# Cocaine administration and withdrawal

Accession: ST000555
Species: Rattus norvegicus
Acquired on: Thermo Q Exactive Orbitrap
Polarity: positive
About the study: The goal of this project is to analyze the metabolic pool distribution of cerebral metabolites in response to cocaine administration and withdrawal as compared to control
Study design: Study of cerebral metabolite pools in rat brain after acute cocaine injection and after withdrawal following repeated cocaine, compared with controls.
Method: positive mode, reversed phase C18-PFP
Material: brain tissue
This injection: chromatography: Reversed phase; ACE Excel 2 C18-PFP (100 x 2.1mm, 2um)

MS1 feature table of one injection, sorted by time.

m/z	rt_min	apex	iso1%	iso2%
594.7	2.85	4.9e4	-	-
538.5	2.85	4.5e4	-	-
610.2	2.85	4.2e4	-	-
237.2	2.85	4.2e4	-	-
794.5	2.85	4.1e4	-	-
523.8	2.85	3.9e4	-	-
547.1	2.85	3.8e4	-	-
315.3	2.85	3.6e4	-	-
813.6	2.85	3.5e4	-	-
532.6	2.86	1.4e5	28	-
693.4	2.86	6.0e4	-	-
688.3	2.86	5.2e4	-	-
696.4	2.86	3.4e4	-	-
682.4	2.87	5.8e4	-	-
426.4	2.87	5.6e4	-	-
271.2	2.87	5.6e4	-	-
454.6	2.87	4.7e4	-	-
770.9	2.87	4.4e4	37	-
333.1	2.87	4.3e4	-	-
437.6	2.87	3.1e4	-	-
717.6	2.87	1.0e5	-	-
709.8	2.87	7.9e4	-	-
475.9	2.87	7.5e4	-	-
860.0	2.87	5.7e4	-	-
436.8	2.87	4.4e4	-	-
890.6	2.87	4.2e4	-	-
484.9	2.87	3.6e4	-	-
276.2	2.87	3.5e4	-	-
989.6	2.87	3.1e4	-	-
461.9	2.87	3.0e4	-	-
808.2	2.88	1.3e5	-	-
507.1	2.88	1.2e5	-	-
508.2	2.88	1.2e5	-	-
860.8	2.88	1.2e5	-	-
651.2	2.88	1.2e5	-	-
846.1	2.88	1.1e5	51	-
399.2	2.88	8.6e4	30	-
473.8	2.88	7.4e4	-	-
774.8	2.88	6.7e4	50	-
973.6	2.88	5.1e4	-	-
